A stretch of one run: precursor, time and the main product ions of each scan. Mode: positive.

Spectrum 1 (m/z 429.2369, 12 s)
202.0442,432 207.0510,256 223.0491,368 242.0957,200 266.9091,56 296.1068,782 297.0488,492 298.0458,249 300.1071,303 300.9478,357 302.0432,314 313.0904,240 315.9976,436 317.0241,321 353.0000,61 354.0394,601 355.0949,718 355.9990,292 360.9091,56 369.2529,1000 370.0276,940 371.0195,512

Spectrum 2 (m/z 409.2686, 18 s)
201.9581,959 207.0909,28 223.0463,149 246.0235,1000 261.9618,284 275.9546,120 277.0433,62 277.9523,51 280.1028,182 281.0436,55 293.0000,25 296.1024,374 297.0427,177 333.0490,126 334.0000,26 335.0258,191 348.0191,176 349.0476,266 350.0491,163 351.0826,211 390.0971,83

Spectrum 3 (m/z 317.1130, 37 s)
170.0257,164 182.0060,36 185.9712,54 202.0460,55 258.8729,57 274.0758,1000 288.1950,88 290.2725,27 302.1827,26 303.2153,143

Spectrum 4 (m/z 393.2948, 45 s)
186.0449,66 202.0272,826 207.1784,97 208.0853,117 223.0461,61 230.0064,199 245.9758,452 260.0039,92 261.9553,75 275.9583,220 278.0363,194 280.1508,345 281.1278,1000 282.1349,316 318.0450,53 319.8788,656 334.0450,159 336.0487,55

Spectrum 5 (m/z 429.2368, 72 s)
151.0938,139 202.0330,449 207.1019,171 223.0416,190 242.0910,134 281.0865,122 296.1916,328 297.0213,388 297.9962,158 300.8609,213 313.0584,462 314.0381,177 316.0036,122 317.1295,381 317.9030,261 354.0833,545 355.0429,1000 356.1307,178 361.1765,149 369.1407,281 370.0454,540 371.0416,581

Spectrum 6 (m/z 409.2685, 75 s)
201.9625,1000 223.0463,104 245.9969,774 262.0496,214 275.9568,517 276.8182,42 277.9047,406 280.1818,40 281.9997,130 296.1346,313 297.9827,396 334.0909,42 335.0002,130 335.9980,318 340.1818,47 349.1327,92 350.0097,162 350.9639,267 390.1812,78

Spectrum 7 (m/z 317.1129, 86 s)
166.9878,44 170.0076,199 185.9902,81 202.0179,147 204.0367,28 248.8167,34 258.9273,78 274.0376,1000 288.1971,77 290.2214,22 302.1920,59 303.2077,103

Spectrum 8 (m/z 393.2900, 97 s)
201.8607,391 207.0810,81 208.0930,36 222.9509,24 230.0468,23 246.0023,264 275.9164,87 277.0045,34 277.9104,38 280.1056,243 281.0860,1000 282.0815,80 320.0091,104 333.0481,87 334.0477,24 335.0889,32 374.1799,34

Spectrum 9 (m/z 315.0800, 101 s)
134.9964,113 166.0000,32 166.9941,253 181.9975,134 184.0527,206 186.0022,133 196.0491,69 201.9201,1000 204.0455,85 246.8759,426 255.0975,262 256.9091,31

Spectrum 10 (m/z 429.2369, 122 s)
201.9517,492 207.0442,141 296.1320,437 297.0954,189 298.0143,673 299.0429,325 301.0052,195 302.0294,767 303.0084,277 313.0314,842 314.0097,519 317.9038,1000 319.0814,281 354.0869,417 355.1170,909 356.0611,741 357.0352,491 361.0315,315 361.9524,155 370.0217,674 371.0191,843 372.0580,588

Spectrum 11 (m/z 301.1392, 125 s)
112.9163,215 114.9246,235 140.0572,509 154.0258,269 166.0238,767 166.8875,1000 169.0610,170 170.0124,254 182.0177,175 185.9646,407 188.0534,273 212.1837,173 226.0108,418 232.8833,111 240.1112,253 241.0340,157 242.0679,513 242.9719,772 245.1315,264 255.2665,100 272.1530,193 283.1343,113

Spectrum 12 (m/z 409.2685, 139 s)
202.0036,811 204.0196,187 223.0847,213 245.8764,1000 247.9953,173 261.9511,277 263.9904,188 275.9744,468 277.9335,542 282.0475,294 292.0840,75 297.0043,198 298.0354,807 298.9707,101 333.8860,200 335.0085,145 335.8776,550 341.9802,99 348.9995,186 350.0055,137 350.9940,273 352.0404,95

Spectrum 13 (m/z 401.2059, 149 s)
176.0450,195 201.9956,487 207.0435,88 210.0564,213 246.0000,41 288.0878,1000 289.0735,500 290.0469,525 325.1818,44 327.0262,367 328.0036,228 341.2000,509 342.0038,329 343.0575,248 343.9557,94 382.0444,229 383.0414,391 383.9872,383

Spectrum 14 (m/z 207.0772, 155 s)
63.0094,31 86.0508,37 117.9850,606 119.0824,55 122.9642,154 132.0810,104 146.9278,1000 148.0031,22 150.0505,74 166.0595,280 187.9976,26 189.0269,151 189.9243,895 191.0328,85

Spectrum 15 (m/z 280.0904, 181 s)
104.1297,984 151.0556,207 162.1693,542 166.9735,500 220.9863,1000 262.0909,27

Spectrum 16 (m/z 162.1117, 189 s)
60.0269,1000 61.0656,26 85.0821,29 101.0066,71 102.0579,303 103.0150,809

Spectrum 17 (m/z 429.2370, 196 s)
202.0039,389 207.0517,113 223.0048,225 245.9906,177 297.0044,373 297.9559,280 299.0034,373 302.0028,454 303.9984,200 313.0463,619 313.9860,345 315.0502,97 317.0540,400 318.0237,607 354.0474,229 355.0576,1000 356.0073,339 357.0179,780 369.9368,463 371.0181,887 371.9118,409 413.9868,188

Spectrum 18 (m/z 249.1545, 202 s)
112.9608,304 114.9953,187 136.0497,266 176.0909,54 189.1314,377 192.0562,1000

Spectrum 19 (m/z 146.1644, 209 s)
58.0579,65 60.0637,38 72.0576,417 75.0626,226 87.0893,26 112.1488,56 129.0993,1000

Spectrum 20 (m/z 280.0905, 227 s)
104.0811,958 150.0437,23 151.0171,75 154.0590,38 162.0973,400 163.1539,25 167.0134,264 168.0109,31 220.9542,1000 244.0042,29 262.0470,44

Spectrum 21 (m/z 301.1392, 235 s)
113.0013,105 114.9533,54 136.0889,86 140.1110,1000 154.0882,299 166.0279,226 167.0114,771 169.0431,141 170.0186,391 186.0214,541 188.0435,54 212.0443,52 226.0443,145 232.9937,78 240.1784,91 242.1020,176 242.9623,864 245.1514,193 255.1815,95 272.1273,167 283.1385,59

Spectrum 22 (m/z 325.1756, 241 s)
112.9205,224 167.0073,117 176.1328,65 177.0904,82 177.9928,222 186.0993,785 192.0193,1000 193.1262,184 194.0410,74 195.9976,121 207.0505,162 208.0300,843 208.9597,57 212.9069,104 214.0730,617 234.0450,52 247.9976,193 249.0909,29 265.1620,448 266.0276,352 266.9521,117 288.0959,97

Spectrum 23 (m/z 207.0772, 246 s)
63.0490,37 86.1009,43 118.0932,399 122.9638,146 132.1345,40 146.9398,998 148.0909,39 149.1165,45 150.0271,278 162.0077,25 166.0033,265 188.0548,42 189.0430,112 190.0368,1000 191.1013,117

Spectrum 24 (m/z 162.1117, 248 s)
60.0559,1000 61.0145,29 85.0611,29 100.9859,53 102.0348,255 102.9715,733

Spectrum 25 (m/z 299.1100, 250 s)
104.0380,708 112.9907,58 165.9776,279 166.9695,243 180.0913,48 182.0382,78 186.0600,1000 211.0942,451 225.0967,187 230.0464,32 239.0636,636 239.9953,100 261.9720,90 271.1492,712

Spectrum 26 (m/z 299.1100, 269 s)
112.9459,87 166.0181,282 166.9877,388 180.0466,35 181.9653,73 186.0818,958 202.0050,50 211.1382,703 223.0427,28 225.1152,250 230.0430,27 239.0648,554 239.9993,98 262.0008,55 271.1592,1000

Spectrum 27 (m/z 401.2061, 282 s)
180.0953,62 195.9457,91 201.9965,248 210.1272,88 246.0055,74 276.0782,69 288.0500,482 289.0302,176 289.9929,251 304.0004,58 311.3714,1000 312.3349,169 325.0544,181 327.0589,251 328.0489,100 341.2194,272 342.0437,244 343.0632,244 343.9988,60 364.9984,80 383.0876,109 384.0367,122

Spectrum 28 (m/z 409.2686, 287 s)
201.9752,975 204.0018,99 223.0579,157 246.0645,1000 261.9507,171 275.9525,437 277.8876,392 281.9516,198 297.0865,190 298.0292,620 333.9571,72 334.9520,152 335.9135,501 348.9934,96 350.0000,29 351.0860,226 352.0427,61

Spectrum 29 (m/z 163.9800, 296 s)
60.0243,455 61.0452,333 85.0464,31 103.0099,488 103.9915,424 119.9347,1000 121.0420,34

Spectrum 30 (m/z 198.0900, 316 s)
112.9529,41 123.0497,97 138.0834,77 139.0460,475 152.0831,727 153.0480,83 154.0023,181 179.0289,1000 180.1471,488 181.1364,108

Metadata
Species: Mus musculus
Instrument: LTQ FT
Study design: Mouse embryo tissue sections at embryonic day 12.5 or 15.5 were analysed by nanoDESI mass spectrometry with data-dependent MS/MS. Different embryonic regions (spinal cord, motor pool, limb, abdomen, trunk) and solvents were sampled, covering phospholipids and small metabolites.
Material: trunk tissue section
Study: mouse embryo tissue section nanoDESI data dependent collection
